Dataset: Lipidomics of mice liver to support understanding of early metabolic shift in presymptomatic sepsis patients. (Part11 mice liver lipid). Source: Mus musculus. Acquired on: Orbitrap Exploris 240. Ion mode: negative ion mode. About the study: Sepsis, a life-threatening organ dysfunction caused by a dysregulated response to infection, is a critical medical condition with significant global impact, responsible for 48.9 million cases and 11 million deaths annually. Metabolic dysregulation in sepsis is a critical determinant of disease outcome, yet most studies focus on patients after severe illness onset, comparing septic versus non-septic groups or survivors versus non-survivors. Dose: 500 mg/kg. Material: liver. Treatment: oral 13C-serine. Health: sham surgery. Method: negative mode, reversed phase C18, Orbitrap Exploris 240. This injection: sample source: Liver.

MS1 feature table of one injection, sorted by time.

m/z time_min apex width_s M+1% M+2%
265.951 14.56 8.7e4 58 - -
1085.129 14.56 8.3e4 7 86 82
1157.167 14.57 4.4e5 5 - -
1247.218 14.57 4.2e5 7 121 -
514.893 14.57 2.8e5 90 - -
346.018 14.57 1.8e5 11 15 -
504.864 14.57 1.4e5 92 - -
219.845 14.57 1.1e5 11 - -
685.610 14.57 8.4e4 4 60 -
492.362 14.57 7.5e4 8 - -
1233.257 14.58 2.3e5 4 89 99
582.880 14.58 2.2e5 61 13 -
296.891 14.58 6.9e4 73 - -
1331.307 14.59 2.6e5 3 109 -
226.966 14.59 2.2e5 76 - -
668.619 14.59 9.2e4 5 - -
1337.269 14.59 8.3e4 7 125 -
598.854 14.59 8.3e4 46 - -
1025.161 14.59 7.5e4 5 81 85
669.623 14.59 7.2e4 3 - -
1175.179 14.59 6.8e4 9 - -
748.402 14.60 2.2e5 4 42 -
1099.201 14.60 1.3e5 5 71 37
1187.251 14.60 1.3e5 5 111 -
1398.236 14.60 1.2e5 21 117 86
1098.202 14.61 1.2e5 5 - -
1097.201 14.61 1.1e5 6 - -
706.636 14.63 2.0e5 4 54 23
696.607 14.63 1.1e5 4 - -
607.328 14.63 9.3e4 12 39 -
723.625 14.63 6.7e4 3 - -
712.646 14.64 9.7e4 4 40 -
748.607 14.65 4.0e5 3 54 16
693.597 14.65 3.4e5 3 56 14
794.597 14.65 1.2e5 4 - -
795.599 14.65 1.1e5 3 34 -
750.580 14.66 6.7e4 4 - -
224.027 14.67 2.1e5 3 - -
297.047 14.67 1.8e5 3 - -
225.025 14.67 1.2e5 3 - -
313.078 14.68 3.8e5 3 22 12
1482.344 14.68 1.7e5 4 138 -
240.059 14.68 8.4e4 3 - -
640.839 14.69 1.0e5 71 - -
743.139 14.71 7.3e4 6 - -
370.886 14.75 6.9e4 73 - -
1397.237 14.76 1.0e5 18 - -
786.402 14.76 7.3e4 4 - -
713.574 14.77 2.3e5 4 45 -
781.562 14.77 1.6e5 4 39 -
785.536 14.77 1.4e5 5 51 -
1401.234 14.78 8.9e4 17 53 -
1187.250 14.82 1.7e5 5 106 -
1303.242 14.82 9.1e4 5 73 59
1301.244 14.82 7.8e4 5 - -
1097.202 14.82 7.6e4 6 100 88
1405.326 14.84 2.2e5 3 128 -
1225.227 14.84 7.6e4 5 75 48
308.917 14.84 7.2e4 61 - -
1157.167 14.85 2.4e5 7 - -
1159.167 14.86 2.6e5 7 76 -
239.060 14.88 2.4e5 5 - -
313.078 14.88 1.8e5 4 22 -
297.047 14.88 1.3e5 3 - -
224.027 14.88 1.3e5 3 - -
225.025 14.88 7.6e4 3 - -
510.881 14.89 9.5e4 48 - -
808.613 14.91 1.8e5 5 63 24
764.593 14.91 7.8e4 4 - -
1338.269 14.92 1.1e5 20 - -
1441.191 14.92 7.1e4 20 68 59
1445.949 15.00 1.7e5 6 88 -
1340.267 15.00 7.8e4 26 - -
1495.965 15.06 1.8e5 5 86 37
239.060 15.07 1.8e5 5 - -
313.078 15.07 1.5e5 4 - -
297.047 15.07 8.7e4 3 - -
776.434 15.07 8.2e4 4 39 -
224.027 15.07 8.2e4 3 - -
1479.344 15.08 7.7e4 5 119 -
708.651 15.12 1.2e5 5 62 -
1395.933 15.13 1.6e5 5 79 38
1443.931 15.17 4.0e5 5 94 50
607.328 15.17 9.0e4 42 - -
252.997 15.18 1.2e5 65 - -
346.018 15.19 2.0e5 29 - -
1397.234 15.19 8.0e4 6 122 -
219.845 15.20 1.4e5 8 - -
212.911 15.20 1.3e5 27 - -
873.610 15.20 1.1e5 4 63 -
502.138 15.20 9.6e4 7 34 74
491.359 15.21 2.5e5 7 37 -
723.478 15.21 2.0e5 5 74 -
421.226 15.21 1.9e5 5 23 -
805.623 15.21 1.2e5 9 56 32
1485.920 15.21 8.6e4 5 92 59
831.564 15.21 8.1e4 5 46 -
492.109 15.21 8.1e4 5 - -
763.576 15.21 7.7e4 7 48 -
291.200 15.21 7.4e4 15 - -
221.842 15.22 7.9e4 9 - -
239.060 15.24 1.8e5 4 - -
313.078 15.24 1.2e5 5 30 -
224.027 15.24 8.1e4 3 - -
297.047 15.24 6.8e4 5 - -
1495.962 15.28 1.3e5 5 77 80
1445.947 15.40 1.8e5 5 83 -
223.028 15.42 3.4e5 4 - -
239.060 15.42 1.2e5 5 - -
313.078 15.42 7.8e4 5 23 -
724.486 15.44 1.1e5 5 78 -
1475.995 15.47 3.4e5 5 81 41
223.028 15.58 1.7e5 5 - -
1425.980 15.64 1.2e5 6 86 68
1473.978 15.66 2.1e5 5 89 45
1478.012 15.70 1.2e5 5 94 46
207.837 15.88 7.4e4 7 - -
504.864 16.31 1.2e5 179 - -
395.908 16.41 8.6e4 161 - -
1053.885 16.53 8.8e4 3 73 -
877.662 16.55 9.2e4 9 80 -
362.941 16.67 2.0e5 203 - -
776.814 16.77 7.0e4 166 - -
572.852 16.84 1.2e5 150 - -
582.880 16.86 2.0e5 183 - -
920.711 16.86 9.1e4 7 60 -
492.362 16.86 7.1e4 11 - -
708.826 16.87 9.3e4 171 - -
498.915 16.87 6.9e4 166 - -
377.273 16.88 1.9e5 297 - -
919.708 16.89 1.3e5 7 - -
718.854 16.89 1.1e5 130 22 -
566.903 16.96 7.4e4 78 - -
352.912 17.08 8.0e4 150 - -
786.842 17.28 7.3e4 157 - -
640.839 17.61 1.1e5 169 - -
203.074 18.06 7.6e4 47 - -
228.903 18.56 1.2e5 219 - -
277.184 18.69 8.5e4 103 - -
313.880 18.69 7.6e4 106 - -
339.200 18.74 1.6e5 356 - -
379.156 18.82 9.5e4 204 30 -
231.932 19.12 2.5e5 233 - -
326.188 19.12 8.0e4 70 - -
223.985 19.16 7.3e4 123 - -
357.877 19.21 9.1e4 154 - -
299.919 19.27 1.6e5 198 - -
297.153 19.27 1.4e5 409 - -
261.892 19.27 9.9e4 77 - -
502.138 19.27 8.6e4 16 - -
425.865 19.30 7.6e4 89 - -
626.798 19.55 7.4e4 8 - -
517.842 19.56 6.7e4 146 - -
323.909 19.59 1.8e5 203 - -
329.085 19.62 8.2e4 132 - -
296.890 19.65 1.8e5 247 - -
326.903 19.68 1.0e5 5 - -
384.862 19.68 7.5e4 6 - -
255.922 19.69 1.2e5 227 - -
364.877 19.78 1.1e5 226 - -
527.872 19.80 1.4e5 175 - -
653.817 19.82 7.7e4 28 - -
393.171 19.89 1.0e5 203 - -
585.830 19.89 7.3e4 8 - -
206.994 19.91 7.1e4 5 - -
459.884 19.97 1.2e5 191 - -
475.886 19.98 8.3e4 15 - -
311.169 20.00 3.1e5 481 - -
802.816 20.02 7.0e4 5 - -
679.819 20.06 7.6e4 14 - -
434.862 20.07 9.2e4 168 - -
391.897 20.09 1.3e5 202 - -
230.900 20.09 8.8e4 78 - -
493.852 20.12 9.4e4 109 - -
229.921 20.18 6.8e4 16 - -
595.859 20.24 1.7e5 163 - -
393.893 20.28 9.0e4 46 - -
394.890 20.35 2.3e5 3 - -
462.879 20.35 1.0e5 5 - -
652.802 20.39 7.8e4 70 - -
243.953 20.42 9.1e4 58 - -
537.901 20.43 2.4e5 109 - -
298.887 20.48 1.3e5 236 - -
257.919 20.48 6.8e4 75 - -
384.896 20.50 7.0e4 12 - -
704.814 20.51 1.5e5 98 - -
462.879 20.51 9.7e4 3 - -
258.916 20.51 7.7e4 4 - -
788.777 20.59 7.7e4 19 - -
469.913 20.61 2.3e5 148 - -
553.874 20.61 8.1e4 20 - -
636.827 20.65 1.8e5 135 - -
240.929 20.66 1.6e5 243 - -
526.855 20.66 1.2e5 88 - -
720.789 20.66 7.8e4 30 - -
721.804 20.66 7.1e4 30 - -
621.861 20.72 8.4e4 38 - -
325.906 20.75 8.9e4 35 - -
333.938 20.76 3.3e5 201 - -
202.940 20.76 7.2e4 21 - -
815.793 20.76 6.9e4 25 - -
366.874 20.78 8.8e4 62 - -
308.916 20.81 2.0e5 204 - -
694.786 20.81 6.7e4 114 - -
265.951 20.83 3.0e5 195 - -
401.925 20.84 2.5e5 175 - -
326.903 20.85 1.2e5 3 - -
384.862 20.85 8.5e4 4 - -
629.827 20.90 6.8e4 16 - -
458.867 20.92 1.2e5 33 - -
638.824 20.93 1.2e5 43 - -
432.865 20.94 1.3e5 216 - -
502.850 20.94 1.1e5 137 - -
444.939 20.94 8.6e4 39 - -
376.952 20.94 7.8e4 10 - -
367.906 20.95 3.2e5 171 - -
503.881 20.96 2.6e5 39 - -
500.852 20.96 1.5e5 154 - -
376.903 20.96 1.5e5 131 - -
867.806 20.96 9.9e4 7 - -
201.941 20.96 6.8e4 8 - -
605.888 20.97 2.3e5 101 - -
435.894 20.97 2.0e5 139 - -
568.840 20.97 1.7e5 178 - -
571.868 20.97 1.5e5 13 - -
772.801 20.97 1.3e5 34 - -
731.833 20.97 1.3e5 106 - -
570.837 20.97 1.3e5 121 - -
639.856 20.97 1.3e5 15 - -
706.812 20.97 1.2e5 45 - -
840.789 20.97 1.1e5 23 - -
799.820 20.97 1.1e5 66 - -
789.790 20.97 7.5e4 24 - -
543.874 20.97 7.0e4 12 - -
714.843 20.98 4.4e5 10 21 37
782.830 20.98 4.2e5 6 16 43
850.818 20.98 3.4e5 5 - -
673.874 20.98 2.2e5 53 - -
663.846 20.98 1.6e5 93 - -
774.800 20.98 1.2e5 12 - -
707.843 20.98 9.6e4 12 - -
664.828 20.98 9.4e4 9 - -
420.899 20.98 8.9e4 7 - -
590.901 20.98 8.3e4 7 - -
945.823 20.98 7.6e4 6 - -
557.833 20.98 7.3e4 7 - -
374.906 20.99 4.3e5 185 - -
203.087 20.99 3.8e5 9 - -
512.878 20.99 1.8e5 52 - -
352.912 20.99 1.8e5 5 - -
580.866 20.99 1.7e5 86 - -
809.846 20.99 1.5e5 8 - -
624.861 20.99 1.3e5 5 - -
692.849 20.99 1.2e5 5 - -
935.793 20.99 1.0e5 6 - -
596.840 20.99 1.0e5 5 - -
488.886 20.99 9.5e4 4 - -
908.775 20.99 9.3e4 9 - -
217.866 20.99 8.6e4 5 - -
368.907 20.99 7.5e4 7 - -
284.925 20.99 7.4e4 5 - -
249.978 21.00 3.5e5 7 - -
928.835 21.00 3.1e5 7 23 -
918.806 21.00 2.6e5 5 - -
439.888 21.00 2.5e5 5 - -
741.860 21.00 1.7e5 10 - -
575.863 21.00 1.7e5 6 - -
986.793 21.00 1.6e5 5 45 47
643.850 21.00 1.6e5 9 - -
507.876 21.00 1.6e5 5 - -
760.836 21.00 1.5e5 5 - -
828.823 21.00 1.4e5 3 - -
215.868 21.00 1.3e5 6 - -
201.071 21.00 1.3e5 7 - -
852.818 21.00 1.1e5 5 - -
204.940 21.00 1.0e5 15 - -
846.798 21.00 9.9e4 10 - -
227.495 21.00 9.0e4 7 - -
689.846 21.00 8.9e4 7 - -
830.824 21.00 8.5e4 4 - -
311.944 21.00 8.4e4 7 - -
556.874 21.00 8.3e4 11 - -
868.791 21.00 7.3e4 7 - -
876.821 21.01 4.3e5 5 29 -
498.915 21.01 4.0e5 7 26 -
770.865 21.01 3.9e5 5 25 -
996.822 21.01 3.6e5 4 - -
225.897 21.01 3.0e5 4 - -
343.995 21.01 2.6e5 32 - -
371.901 21.01 2.6e5 8 - -
838.852 21.01 2.6e5 6 33 -
906.840 21.01 2.2e5 5 - -
594.842 21.01 2.1e5 43 - -
1070.758 21.01 1.8e5 5 - -
711.838 21.01 1.7e5 4 - -
847.811 21.01 1.6e5 5 - -
779.824 21.01 1.6e5 5 - -
332.922 21.01 1.6e5 7 - -
1080.785 21.01 1.5e5 5 - -
915.800 21.01 1.5e5 7 - -
974.827 21.01 1.5e5 4 - -
824.809 21.01 1.3e5 8 81 60
1064.810 21.01 1.3e5 5 - -
203.074 21.01 1.3e5 10 - -
1132.799 21.01 1.2e5 5 - -
960.783 21.01 1.2e5 5 62 -
757.831 21.01 1.1e5 6 - -
402.885 21.01 1.1e5 7 - -
264.934 21.01 1.0e5 5 - -
1116.751 21.01 9.5e4 3 - -
1065.755 21.01 8.3e4 5 - -
476.920 21.01 8.3e4 7 - -
1042.815 21.01 8.0e4 7 - -
720.854 21.01 7.4e4 4 - -
732.815 21.01 7.4e4 9 - -
1022.751 21.01 7.0e4 5 - -
786.841 21.03 4.3e5 6 23 -
468.896 21.03 4.0e5 7 - -
922.816 21.03 2.8e5 5 42 -
944.808 21.03 2.6e5 6 - -
400.909 21.03 2.2e5 6 - -
1012.797 21.03 2.1e5 4 41 -
688.833 21.03 1.5e5 5 - -
640.842 21.03 1.4e5 9 - -
950.762 21.03 1.3e5 8 - -
892.797 21.03 1.3e5 6 74 -
1054.780 21.03 1.3e5 8 - -
1138.747 21.03 1.1e5 6 - -
983.785 21.03 1.1e5 5 91 -
620.846 21.03 1.0e5 6 - -
227.894 21.03 1.0e5 13 - -
1006.777 21.03 1.0e5 6 - -
1048.763 21.03 9.7e4 6 - -
1148.771 21.03 9.5e4 6 - -
1028.771 21.03 9.3e4 5 - -
896.810 21.03 8.6e4 6 - -
347.003 21.03 8.5e4 4 - -
976.762 21.03 8.3e4 8 - -
727.812 21.03 7.8e4 10 - -
800.805 21.03 7.1e4 7 - -
924.756 21.03 7.1e4 13 - -
762.837 21.03 7.0e4 5 - -
552.859 21.03 7.0e4 8 - -
777.822 21.03 6.9e4 7 - -
795.799 21.03 6.9e4 10 - -
854.829 21.04 4.0e5 5 34 -
866.797 21.04 2.9e5 6 - -
1002.774 21.04 2.4e5 5 20 -
598.854 21.04 2.1e5 7 - -
938.791 21.04 1.8e5 6 42 39
870.804 21.04 1.8e5 5 64 38
1058.791 21.04 1.6e5 5 - -
708.829 21.04 1.6e5 8 - -
844.802 21.04 1.5e5 7 - -
756.820 21.04 1.4e5 7 - -
1018.749 21.04 1.3e5 5 - -
1126.777 21.04 1.2e5 4 - -
396.891 21.04 1.2e5 7 - -
1142.753 21.04 1.1e5 4 - -
1074.764 21.04 1.1e5 4 - -
944.749 21.04 1.1e5 6 - -
996.758 21.04 1.1e5 9 - -
1206.736 21.04 9.6e4 3 - -
704.876 21.04 9.4e4 7 - -
612.895 21.04 8.2e4 7 - -
408.933 21.04 7.8e4 17 - -
934.785 21.05 3.0e5 5 - -
798.809 21.05 2.3e5 8 - -
990.803 21.05 2.3e5 5 - -
734.829 21.05 2.2e5 6 29 -
802.816 21.05 2.2e5 7 42 -
364.938 21.05 2.0e5 8 - -
882.775 21.05 1.7e5 3 - -
764.848 21.05 1.5e5 5 - -
780.825 21.05 1.5e5 7 - -
832.835 21.05 1.3e5 5 - -
712.838 21.05 1.2e5 15 - -
1086.736 21.05 1.2e5 5 - -
678.814 21.05 1.2e5 6 - -
703.880 21.05 1.1e5 7 - -
567.905 21.05 1.1e5 9 - -
746.800 21.05 1.0e5 6 - -
980.779 21.05 1.0e5 7 - -
1064.746 21.05 1.0e5 6 - -
936.781 21.05 9.7e4 7 - -
614.895 21.05 8.9e4 7 - -
1120.759 21.05 8.8e4 3 - -
446.905 21.06 4.2e5 9 - -
594.855 21.06 2.4e5 5 - -
730.822 21.06 2.3e5 11 - -
526.868 21.06 2.3e5 7 - -
666.841 21.06 2.2e5 7 - -
390.892 21.06 2.0e5 8 - -
912.789 21.06 1.3e5 9 88 -
560.886 21.06 1.3e5 15 - -
492.899 21.06 1.2e5 18 - -
1132.732 21.06 1.2e5 5 - -
848.810 21.06 1.1e5 8 - -
530.867 21.06 1.0e5 12 - -
542.840 21.06 8.3e4 7 - -
